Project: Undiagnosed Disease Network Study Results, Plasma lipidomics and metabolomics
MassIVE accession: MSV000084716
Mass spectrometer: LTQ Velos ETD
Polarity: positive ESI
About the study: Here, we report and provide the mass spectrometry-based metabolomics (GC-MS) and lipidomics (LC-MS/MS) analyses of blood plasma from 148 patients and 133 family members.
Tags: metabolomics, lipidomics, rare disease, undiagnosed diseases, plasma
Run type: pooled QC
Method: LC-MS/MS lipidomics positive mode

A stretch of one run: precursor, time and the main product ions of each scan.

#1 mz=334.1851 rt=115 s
-----
[99.1276, 11]
[101.0365, 27]
[109.1259, 11]
[110.9882, 17]
[113.0512, 24]
[115.0881, 22]
[123.1102, 16]
[125.0733, 6]
[141.1652, 6]
[149.0556, 23]
[157.0284, 17]
[167.0253, 23]
[169.1083, 32]
[171.1268, 19]
[215.2498, 6]
[257.1076, 14]
[271.1968, 10]
[288.2267, 5]
[299.2281, 17]
[306.2766, 10]
[316.2091, 55]
[317.1030, 100]
-----

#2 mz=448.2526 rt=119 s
-----
[97.0666, 14]
[99.0790, 16]
[101.0719, 9]
[113.0368, 12]
[115.0777, 15]
[123.0679, 13]
[125.0442, 8]
[127.1385, 5]
[141.0638, 12]
[156.9525, 12]
[169.1606, 22]
[187.0760, 10]
[204.0642, 9]
[318.2295, 39]
[371.1515, 13]
[381.2502, 7]
[388.2936, 8]
[397.2567, 6]
[403.2433, 6]
[413.1793, 37]
[430.2639, 23]
[431.1983, 100]
-----

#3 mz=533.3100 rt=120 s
-----
[123.1238, 12]
[255.1295, 8]
[289.2264, 9]
[343.2263, 13]
[345.2636, 10]
[403.2763, 35]
[415.0723, 8]
[433.3649, 8]
[435.1085, 13]
[445.3768, 17]
[456.4329, 14]
[459.3776, 13]
[471.3872, 9]
[473.2795, 30]
[475.3181, 28]
[489.3834, 9]
[497.3274, 11]
[498.4057, 28]
[515.3011, 100]
[516.3218, 62]
[521.6003, 9]
[524.8958, 87]
-----

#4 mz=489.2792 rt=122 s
-----
[123.1425, 6]
[197.0814, 10]
[255.2553, 8]
[283.2226, 9]
[299.1667, 7]
[327.3524, 7]
[357.3409, 6]
[359.1993, 18]
[369.2775, 9]
[391.1789, 11]
[401.4102, 17]
[426.4198, 7]
[427.4086, 16]
[429.3247, 19]
[431.3128, 20]
[443.3219, 9]
[445.2563, 10]
[453.4315, 12]
[454.3514, 16]
[471.3188, 100]
[472.2824, 74]
[480.8771, 75]
-----

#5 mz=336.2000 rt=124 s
-----
[111.1427, 6]
[115.1212, 5]
[123.1344, 5]
[124.1039, 4]
[138.1164, 3]
[139.1037, 4]
[180.0981, 3]
[204.1573, 5]
[222.1331, 6]
[238.2125, 3]
[248.2484, 5]
[276.1660, 4]
[277.1340, 3]
[278.2461, 5]
[285.2304, 4]
[290.1096, 11]
[300.1814, 7]
[301.1131, 9]
[308.3322, 4]
[318.2148, 67]
[319.1651, 29]
[336.1985, 100]
-----

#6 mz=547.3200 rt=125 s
-----
[123.1354, 12]
[327.3379, 13]
[329.2077, 16]
[361.2874, 15]
[415.2949, 16]
[416.6636, 18]
[417.3759, 45]
[427.3612, 12]
[441.3147, 12]
[449.1088, 23]
[459.3228, 26]
[487.1952, 40]
[488.1685, 13]
[489.4806, 20]
[501.1866, 20]
[503.2366, 20]
[511.4839, 14]
[512.2361, 45]
[528.7758, 60]
[529.4764, 100]
[530.3073, 96]
[539.0172, 22]
-----

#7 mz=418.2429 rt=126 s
-----
[165.1115, 5]
[223.1689, 6]
[275.1376, 12]
[277.2083, 5]
[281.1499, 5]
[293.1649, 5]
[303.2517, 5]
[305.2173, 8]
[321.1155, 6]
[331.2147, 8]
[342.2218, 5]
[345.2278, 9]
[359.1916, 22]
[361.2681, 10]
[373.3323, 6]
[375.2738, 9]
[377.2299, 7]
[383.3171, 15]
[384.2477, 16]
[391.3041, 5]
[401.2579, 100]
[402.2008, 63]
-----

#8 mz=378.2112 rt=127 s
-----
[95.1296, 24]
[99.0827, 70]
[101.1220, 33]
[111.1516, 19]
[115.1385, 65]
[121.1114, 12]
[123.1413, 37]
[125.0643, 28]
[137.1695, 14]
[139.1351, 12]
[141.0628, 57]
[142.1571, 17]
[159.1384, 17]
[171.2137, 12]
[191.2116, 14]
[231.2308, 21]
[248.2888, 28]
[256.8437, 19]
[327.3700, 12]
[343.3951, 25]
[360.2726, 70]
[361.2136, 100]
-----

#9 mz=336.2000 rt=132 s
-----
[95.1334, 6]
[99.0844, 8]
[111.0519, 6]
[123.1019, 7]
[164.1126, 6]
[218.2232, 4]
[222.1849, 11]
[248.3124, 6]
[254.2236, 4]
[262.1190, 6]
[264.9304, 4]
[275.1685, 5]
[276.1884, 12]
[277.1437, 7]
[278.1614, 10]
[285.0730, 5]
[290.2207, 9]
[300.1745, 15]
[301.1564, 12]
[308.2313, 4]
[318.2149, 100]
[319.1702, 31]
-----

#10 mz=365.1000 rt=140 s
-----
[185.0418, 13]
[203.0524, 20]
[365.1050, 100]
-----

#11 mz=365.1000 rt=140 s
-----
[123.1025, 5]
[185.0578, 100]
[193.1932, 4]
[195.1728, 2]
[203.0197, 100]
[251.1188, 4]
[265.1629, 4]
[277.2461, 8]
[291.2256, 3]
[293.2076, 3]
[301.2680, 3]
[303.1784, 4]
[305.2463, 10]
[307.1963, 9]
[319.2783, 12]
[321.2372, 3]
[323.2178, 3]
[329.2845, 7]
[333.2803, 5]
[346.3250, 8]
[347.2651, 69]
[348.1791, 6]
-----

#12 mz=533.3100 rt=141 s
-----
[403.3316, 5]
[445.2638, 2]
[471.4306, 2]
[473.2983, 4]
[475.3257, 4]
[489.3742, 2]
[497.4056, 2]
[498.3548, 4]
[514.7505, 3]
[515.3895, 13]
[516.2780, 17]
[516.9609, 2]
[524.8153, 100]
[525.4751, 9]
-----

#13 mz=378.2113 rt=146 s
-----
[85.0703, 10]
[94.9350, 17]
[99.0562, 60]
[101.1383, 22]
[109.1124, 11]
[111.1448, 18]
[113.1189, 30]
[115.0731, 52]
[123.0800, 38]
[124.1332, 9]
[139.1065, 11]
[141.0863, 30]
[142.1680, 11]
[153.0797, 14]
[155.0875, 12]
[157.0843, 39]
[171.0329, 13]
[248.1857, 44]
[318.2794, 14]
[343.2777, 15]
[360.2838, 100]
[361.1926, 71]
-----

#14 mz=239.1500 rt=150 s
-----
[89.1007, 30]
[133.0264, 100]
[151.0918, 9]
[177.1106, 32]
[179.2130, 2]
[181.0636, 2]
[193.1707, 4]
[195.1064, 9]
[203.1220, 2]
[221.1112, 24]
-----

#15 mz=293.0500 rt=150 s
-----
[123.0955, 6]
[167.0843, 2]
[179.0926, 3]
[193.1575, 2]
[197.0742, 41]
[205.1628, 3]
[215.0641, 100]
[229.1082, 2]
[233.2067, 6]
[235.1647, 6]
[242.9904, 17]
[247.1856, 5]
[251.1630, 4]
[257.1826, 7]
[261.0194, 100]
[275.0634, 94]
[276.0956, 3]
-----

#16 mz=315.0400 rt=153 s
-----
[183.0949, 4]
[187.1328, 5]
[211.1955, 4]
[218.9871, 7]
[227.1547, 4]
[233.1556, 12]
[255.1650, 14]
[257.1783, 6]
[269.1999, 11]
[271.0735, 4]
[279.1831, 4]
[283.0416, 100]
[287.2215, 5]
[297.1394, 40]
[298.1772, 9]
-----

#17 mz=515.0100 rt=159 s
-----
[104.9920, 26]
[186.9951, 100]
[268.9169, 4]
[268.9979, 83]
-----

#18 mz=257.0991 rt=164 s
-----
[159.1210, 69]
[165.0410, 5]
[169.1173, 7]
[175.0719, 100]
[183.2130, 5]
[189.0109, 7]
[195.0504, 5]
[197.1158, 24]
[211.1137, 16]
[213.0753, 10]
[215.1418, 14]
[221.2381, 9]
[225.2311, 10]
[239.1363, 57]
[240.1780, 7]
-----

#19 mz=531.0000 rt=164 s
-----
[104.9918, 9]
[120.9660, 5]
[123.0413, 11]
[128.9532, 16]
[137.0571, 6]
[144.9844, 14]
[181.0830, 6]
[186.9951, 24]
[195.0986, 5]
[197.0783, 5]
[202.9691, 18]
[203.0286, 13]
[211.0937, 5]
[226.9875, 100]
[241.0039, 15]
[255.1204, 5]
[268.9978, 35]
[284.9709, 13]
[285.0310, 4]
[285.0704, 5]
[285.1093, 3]
[367.0736, 5]
-----

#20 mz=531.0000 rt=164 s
-----
[341.2640, 3]
[367.0668, 12]
[401.2664, 5]
[443.2854, 4]
[449.0266, 28]
[471.2072, 5]
[472.9844, 100]
[485.5350, 2]
[487.0044, 64]
[513.3367, 3]
-----

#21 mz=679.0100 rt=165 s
-----
[104.9915, 5]
[128.9531, 3]
[186.9950, 21]
[268.9166, 5]
[268.9977, 100]
[350.9175, 19]
[351.0009, 4]
[432.9218, 3]
[433.0041, 3]
-----

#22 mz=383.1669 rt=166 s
-----
[123.0391, 47]
[137.0536, 53]
[164.0737, 17]
[179.1055, 22]
[181.1141, 24]
[193.2071, 16]
[195.0940, 19]
[209.0989, 23]
[219.1723, 16]
[237.1094, 28]
[251.1709, 34]
[253.1060, 93]
[267.0742, 20]
[269.2011, 17]
[281.1037, 17]
[283.2218, 16]
[295.1528, 76]
[301.1417, 100]
[309.1107, 28]
[323.0877, 45]
[325.1475, 26]
[365.2341, 64]
-----

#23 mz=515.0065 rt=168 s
-----
[104.9919, 32]
[123.0414, 4]
[128.9532, 3]
[181.0831, 3]
[186.9949, 100]
[195.0987, 2]
[268.9147, 7]
[268.9977, 47]
-----

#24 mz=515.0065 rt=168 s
-----
[269.1491, 3]
[311.1380, 2]
[325.1773, 2]
[351.0052, 11]
[383.1985, 3]
[385.2865, 5]
[427.2228, 4]
[432.2144, 6]
[433.0520, 100]
[455.2975, 2]
[497.2995, 2]
-----

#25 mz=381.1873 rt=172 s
-----
[123.0983, 17]
[137.0341, 18]
[179.1602, 15]
[181.1271, 11]
[193.1102, 40]
[195.0787, 13]
[209.0747, 47]
[223.1584, 19]
[233.2102, 11]
[235.2141, 13]
[251.2113, 36]
[263.1635, 11]
[267.1244, 59]
[281.1370, 50]
[293.2672, 47]
[299.0869, 16]
[307.1532, 17]
[321.1842, 58]
[323.2274, 18]
[335.3341, 14]
[345.1930, 12]
[363.2008, 100]
-----

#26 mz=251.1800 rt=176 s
-----
[59.0038, 24]
[115.1168, 3]
[117.0799, 65]
[123.1244, 24]
[125.0564, 5]
[135.1750, 9]
[151.1686, 3]
[153.1233, 3]
[159.1135, 3]
[163.1172, 6]
[173.1510, 3]
[175.1309, 67]
[189.1527, 4]
[191.1564, 16]
[193.1416, 26]
[195.1050, 6]
[205.2060, 13]
[207.1979, 3]
[209.1096, 31]
[215.2200, 11]
[223.1330, 3]
[233.1415, 100]
-----

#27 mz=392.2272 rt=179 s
-----
[97.0582, 16]
[99.0319, 26]
[101.0680, 7]
[111.0402, 16]
[113.0610, 26]
[115.0299, 14]
[123.0892, 16]
[125.0764, 8]
[149.0969, 7]
[157.0871, 19]
[169.1806, 7]
[262.0629, 8]
[329.2742, 12]
[332.2021, 10]
[337.1325, 7]
[341.1769, 8]
[356.0640, 9]
[357.1769, 44]
[373.3790, 9]
[374.2755, 66]
[375.1465, 96]
[392.2285, 100]
-----

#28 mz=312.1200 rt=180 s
-----
[85.0635, 6]
[109.0916, 6]
[123.0191, 13]
[124.0756, 6]
[150.9704, 13]
[181.1244, 8]
[218.9114, 7]
[224.1924, 8]
[226.2016, 5]
[238.1353, 5]
[251.1369, 6]
[252.2021, 21]
[253.1199, 61]
[254.2015, 8]
[264.1068, 100]
[265.1770, 7]
[266.1441, 18]
[269.1026, 6]
[276.2441, 16]
[293.1682, 9]
[294.1702, 85]
[295.2031, 43]
-----

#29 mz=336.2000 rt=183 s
-----
[97.1271, 10]
[101.1237, 12]
[111.1064, 5]
[115.0677, 15]
[123.1642, 6]
[124.0417, 5]
[131.1136, 8]
[157.0527, 5]
[189.1812, 6]
[206.2314, 6]
[222.2008, 10]
[248.2863, 8]
[266.0662, 4]
[276.2348, 17]
[277.1813, 14]
[278.3317, 9]
[290.1545, 9]
[294.2027, 7]
[300.1935, 5]
[301.2031, 10]
[318.2315, 100]
[319.1922, 39]
-----

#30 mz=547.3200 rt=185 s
-----
[123.0986, 6]
[269.2322, 8]
[285.1294, 7]
[303.1351, 6]
[343.1793, 6]
[357.2654, 8]
[401.3347, 6]
[402.9685, 6]
[417.2107, 38]
[447.2931, 7]
[449.1845, 9]
[459.4169, 6]
[487.1984, 21]
[489.3061, 11]
[501.3224, 6]
[503.1056, 10]
[511.2506, 10]
[512.3071, 11]
[515.2820, 8]
[529.2093, 100]
[530.1852, 68]
[538.1931, 6]
-----

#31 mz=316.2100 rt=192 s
-----
[85.1057, 4]
[102.1205, 2]
[111.1053, 1]
[123.1517, 2]
[159.0978, 2]
[176.0840, 9]
[184.1543, 3]
[189.1781, 2]
[216.0647, 53]
[239.1149, 6]
[255.2789, 1]
[256.1131, 4]
[257.1630, 21]
[260.2549, 4]
[270.2063, 2]
[271.1967, 3]
[280.2064, 1]
[281.2004, 4]
[288.2580, 1]
[298.2131, 12]
[299.1230, 48]
[316.2147, 100]
-----

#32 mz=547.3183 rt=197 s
-----
[357.2322, 14]
[362.3168, 7]
[401.2541, 11]
[415.2905, 9]
[417.2501, 51]
[443.2893, 10]
[447.3753, 7]
[449.1400, 11]
[459.3298, 12]
[470.4910, 10]
[471.3650, 10]
[473.3211, 13]
[485.2798, 8]
[487.3051, 20]
[489.3011, 21]
[503.3286, 10]
[511.4275, 12]
[512.3281, 23]
[515.4081, 9]
[528.5418, 30]
[529.3641, 100]
[530.2593, 72]
-----

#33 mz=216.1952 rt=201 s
-----
[100.1021, 11]
[156.0766, 1]
[158.0681, 1]
[175.0619, 1]
[198.1790, 12]
[199.1995, 8]
[216.1987, 100]
-----

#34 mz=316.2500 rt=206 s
-----
[85.0529, 20]
[155.1160, 8]
[239.0862, 3]
[257.1815, 100]
[298.1775, 4]
[299.1308, 17]
-----

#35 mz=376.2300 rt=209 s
-----
[97.0688, 12]
[99.0396, 30]
[101.0783, 5]
[109.0569, 4]
[111.0294, 8]
[113.0429, 11]
[115.1018, 4]
[123.0095, 8]
[141.0849, 5]
[155.0045, 4]
[157.0283, 44]
[169.1624, 7]
[171.0739, 4]
[246.1716, 4]
[299.1663, 7]
[301.2123, 5]
[313.2638, 6]
[316.2085, 5]
[331.2528, 4]
[341.0960, 44]
[358.3622, 23]
[359.1754, 100]
-----

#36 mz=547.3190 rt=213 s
-----
[255.0834, 8]
[259.0665, 8]
[341.2489, 8]
[357.3044, 14]
[373.3070, 10]
[417.2308, 62]
[418.3691, 9]
[445.2670, 8]
[449.2697, 9]
[459.3298, 18]
[471.5065, 11]
[473.3287, 9]
[487.2599, 27]
[489.3102, 30]
[496.3834, 8]
[503.4068, 16]
[511.4533, 13]
[512.3405, 30]
[528.7431, 29]
[529.4315, 100]
[530.4157, 90]
[538.7036, 11]
-----

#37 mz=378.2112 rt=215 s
-----
[79.0718, 7]
[97.0950, 23]
[99.0598, 51]
[111.0435, 13]
[113.1397, 23]
[115.0995, 24]
[123.1037, 16]
[137.0698, 14]
[141.0936, 16]
[157.0497, 27]
[158.0527, 6]
[159.0747, 6]
[231.1964, 8]
[248.2037, 18]
[290.2469, 10]
[311.0773, 6]
[342.2188, 12]
[343.1838, 22]
[359.2394, 6]
[360.2450, 64]
[361.2112, 55]
[378.2105, 100]
-----

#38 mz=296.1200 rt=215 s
-----
[123.1425, 9]
[137.1522, 5]
[171.0887, 6]
[179.1919, 6]
[181.1862, 4]
[208.1745, 3]
[209.1860, 4]
[227.1525, 4]
[235.2024, 5]
[236.1504, 10]
[237.2092, 10]
[238.2015, 6]
[242.2879, 3]
[250.1617, 5]
[253.1431, 17]
[254.2160, 6]
[259.3224, 9]
[260.2412, 10]
[268.2685, 4]
[277.2220, 100]
[278.2386, 92]
[279.1889, 21]
-----

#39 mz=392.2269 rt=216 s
-----
[97.0964, 15]
[99.0612, 25]
[101.1391, 7]
[113.0909, 32]
[115.0954, 14]
[123.0702, 11]
[125.1535, 9]
[127.1218, 10]
[131.1722, 7]
[148.9931, 9]
[157.0992, 26]
[280.2361, 8]
[329.2108, 11]
[332.1363, 9]
[334.2520, 9]
[336.9487, 10]
[346.3057, 7]
[356.3091, 9]
[357.2408, 36]
[373.3294, 6]
[374.3434, 72]
[375.2399, 100]
-----

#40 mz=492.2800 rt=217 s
-----
[99.1338, 9]
[111.1193, 15]
[113.0703, 17]
[115.1273, 11]
[123.0723, 23]
[141.1253, 9]
[153.1077, 9]
[155.1695, 8]
[157.1064, 19]
[169.1671, 8]
[213.2031, 8]
[248.1019, 13]
[304.2923, 10]
[362.1406, 51]
[415.3339, 14]
[425.1836, 10]
[432.2453, 37]
[434.4894, 9]
[441.3015, 9]
[457.2638, 41]
[474.3746, 100]
[475.3004, 100]
-----

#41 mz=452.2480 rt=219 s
-----
[97.0219, 15]
[99.0835, 24]
[113.0257, 38]
[115.0996, 9]
[123.0696, 18]
[137.1299, 9]
[141.0988, 8]
[156.9741, 15]
[322.2428, 8]
[364.2001, 12]
[388.1800, 18]
[392.2625, 23]
[394.3159, 10]
[395.2049, 10]
[396.1506, 26]
[416.2029, 12]
[417.2564, 16]
[433.3927, 28]
[434.2913, 83]
[435.3432, 38]
[443.8906, 10]
[452.2536, 100]
-----

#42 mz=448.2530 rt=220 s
-----
[97.1096, 13]
[99.0422, 15]
[101.0641, 7]
[109.0586, 9]
[111.0705, 8]
[113.0989, 13]
[115.0454, 14]
[123.0429, 15]
[125.1115, 10]
[141.1379, 12]
[153.1656, 7]
[157.0665, 18]
[169.0552, 31]
[204.1777, 10]
[243.1483, 8]
[318.1899, 37]
[371.3012, 9]
[381.3154, 7]
[413.3003, 33]
[429.4352, 11]
[430.3443, 29]
[431.2094, 100]
-----

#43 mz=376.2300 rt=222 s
-----
[97.1108, 8]
[99.0430, 40]
[101.0538, 5]
[109.1200, 4]
[111.0674, 7]
[113.0426, 10]
[115.1432, 7]
[123.0645, 9]
[127.0345, 4]
[141.0710, 5]
[157.0255, 47]
[169.1286, 9]
[171.0934, 6]
[299.2289, 8]
[301.2689, 5]
[313.1857, 4]
[316.2108, 5]
[331.1923, 6]
[341.1892, 36]
[357.1941, 4]
[358.4334, 36]
[359.1963, 100]
-----

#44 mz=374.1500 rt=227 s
-----
[148.0500, 1]
[176.0816, 24]
[177.0853, 4]
[374.1552, 100]
-----

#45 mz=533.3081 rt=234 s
-----
[137.0211, 4]
[255.2901, 4]
[331.2717, 5]
[343.1652, 7]
[403.3223, 11]
[428.9279, 6]
[433.3419, 4]
[435.0526, 8]
[445.3795, 6]
[459.3250, 7]
[471.4046, 5]
[473.2799, 17]
[475.2567, 11]
[487.3326, 5]
[489.2823, 5]
[497.4333, 6]
[498.2824, 16]
[515.2726, 46]
[516.3111, 34]
[522.1777, 4]
[524.9547, 33]
[533.3107, 100]
-----

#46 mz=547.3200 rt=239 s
-----
[327.1613, 5]
[329.1969, 5]
[353.2956, 5]
[357.1211, 6]
[359.2048, 6]
[417.2144, 36]
[418.1927, 9]
[427.2375, 7]
[447.3057, 5]
[449.1151, 7]
[459.1808, 10]
[487.3722, 11]
[489.3596, 9]
[501.3652, 5]
[502.1926, 6]
[503.3116, 7]
[511.3921, 6]
[512.2990, 14]
[528.6213, 18]
[529.3750, 75]
[530.2731, 63]
[547.3258, 100]
-----

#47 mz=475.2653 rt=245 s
-----
[99.1030, 6]
[111.1412, 4]
[113.1201, 9]
[115.0979, 4]
[123.0639, 11]
[139.0494, 3]
[141.0790, 4]
[157.1456, 8]
[169.1030, 4]
[171.1176, 3]
[215.2247, 4]
[346.2188, 14]
[399.1981, 11]
[401.2867, 3]
[413.0998, 3]
[416.2539, 5]
[425.2749, 4]
[431.3370, 4]
[441.2250, 20]
[457.4179, 10]
[458.5273, 26]
[459.3230, 100]
-----

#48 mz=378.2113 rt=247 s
-----
[85.0511, 14]
[97.0901, 53]
[101.1124, 30]
[111.0828, 45]
[113.0327, 42]
[115.0868, 51]
[117.1060, 10]
[123.0906, 37]
[131.1013, 10]
[137.0984, 16]
[139.0733, 10]
[141.1515, 27]
[142.1659, 11]
[155.1416, 13]
[157.0621, 55]
[231.1490, 10]
[248.0185, 37]
[318.1990, 19]
[319.1517, 10]
[343.0879, 40]
[360.1688, 87]
[361.2424, 100]
-----

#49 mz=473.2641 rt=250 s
-----
[123.1417, 7]
[230.2789, 10]
[267.0833, 8]
[269.0455, 9]
[283.1416, 10]
[329.1730, 10]
[341.2077, 9]
[343.1238, 18]
[375.1926, 7]
[385.2094, 13]
[399.2451, 10]
[409.2698, 7]
[413.2499, 12]
[415.3432, 15]
[417.2803, 8]
[427.3517, 11]
[429.3406, 7]
[437.2423, 14]
[438.3125, 12]
[454.3900, 9]
[455.3125, 100]
[456.2766, 57]
-----

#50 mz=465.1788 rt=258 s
-----
[331.1000, 4]
[377.1851, 3]
[387.1465, 62]
[409.0496, 57]
[433.1408, 100]
[447.2398, 5]
-----

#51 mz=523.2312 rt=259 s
-----
[237.1538, 13]
[279.1547, 18]
[293.2414, 17]
[295.0892, 14]
[309.2510, 16]
[323.1681, 13]
[349.2392, 15]
[351.2192, 15]
[365.1292, 14]
[393.2583, 31]
[407.3339, 14]
[409.2226, 17]
[423.2827, 15]
[435.2492, 35]
[461.2691, 15]
[463.1860, 58]
[465.2588, 82]
[477.2976, 22]
[487.2137, 15]
[504.6863, 43]
[505.3744, 100]
[506.3591, 17]
-----

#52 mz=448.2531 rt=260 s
-----
[97.0432, 17]
[99.0580, 18]
[109.0383, 10]
[111.0554, 11]
[113.0199, 13]
[115.0412, 16]
[123.0435, 12]
[125.1085, 9]
[141.0743, 9]
[157.0366, 18]
[169.1627, 29]
[187.1305, 13]
[204.0832, 10]
[318.1982, 37]
[371.1830, 13]
[381.3098, 12]
[391.0556, 31]
[392.1086, 95]
[413.2222, 32]
[429.3701, 12]
[430.3414, 35]
[431.2080, 100]
-----

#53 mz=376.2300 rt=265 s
-----
[95.1160, 4]
[97.0456, 11]
[99.0147, 33]
[101.0210, 4]
[109.1486, 4]
[111.1439, 7]
[113.0107, 10]
[115.0914, 5]
[123.0741, 5]
[125.1493, 4]
[141.0476, 6]
[153.0888, 4]
[157.0281, 48]
[169.0118, 7]
[246.2574, 4]
[316.2177, 4]
[321.0000, 29]
[330.9821, 7]
[341.0903, 33]
[347.0200, 5]
[358.2680, 24]
[359.1485, 100]
-----

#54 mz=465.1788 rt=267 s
-----
[331.1020, 4]
[377.0824, 3]
[387.1752, 65]
[409.1084, 35]
[433.1255, 100]
[433.7508, 2]
[447.2725, 2]
[465.1739, 5]
-----

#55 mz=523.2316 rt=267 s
-----
[123.0971, 5]
[279.1794, 7]
[293.1659, 5]
[295.2059, 5]
[307.2034, 5]
[335.2679, 5]
[337.2410, 5]
[349.2184, 6]
[351.3294, 4]
[365.2709, 5]
[379.3554, 5]
[393.2875, 15]
[409.2839, 10]
[423.3023, 8]
[425.0611, 5]
[449.2570, 5]
[463.2681, 24]
[465.2130, 100]
[477.4115, 6]
[487.3590, 7]
[505.4088, 24]
[506.3842, 11]
-----

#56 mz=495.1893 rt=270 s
-----
[195.0205, 3]
[369.1747, 11]
[439.1238, 100]
[439.7725, 2]
-----

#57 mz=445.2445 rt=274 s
-----
[123.1406, 8]
[255.1540, 8]
[313.1594, 11]
[325.2470, 6]
[329.1897, 6]
[357.3049, 11]
[369.4246, 5]
[371.2437, 7]
[382.2851, 5]
[383.2217, 7]
[385.1293, 24]
[387.1532, 23]
[389.2008, 6]
[391.2822, 6]
[399.1661, 14]
[401.3074, 12]
[409.3163, 17]
[410.2696, 10]
[427.2679, 100]
[428.2254, 59]
[429.1553, 41]
[436.7972, 32]
-----

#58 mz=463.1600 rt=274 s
-----
[147.1169, 2]
[275.0075, 22]
[351.0387, 18]
[407.1008, 100]
[463.1613, 48]
-----

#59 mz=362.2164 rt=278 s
-----
[97.1075, 17]
[99.0615, 21]
[101.1034, 10]
[111.1014, 7]
[113.0450, 17]
[123.1015, 5]
[141.0966, 5]
[153.1213, 4]
[157.1058, 10]
[181.0670, 9]
[215.1034, 7]
[232.2347, 7]
[271.2431, 3]
[285.1871, 6]
[295.2084, 3]
[299.1993, 5]
[302.2292, 3]
[305.1040, 3]
[327.3531, 8]
[344.2960, 21]
[345.2496, 100]
[362.2192, 50]
-----

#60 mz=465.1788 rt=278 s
-----
[331.1837, 4]
[377.1955, 4]
[387.2513, 62]
[405.1930, 4]
[409.1440, 45]
[419.3257, 2]
[433.2009, 100]
[446.4469, 3]
[447.3613, 14]
-----
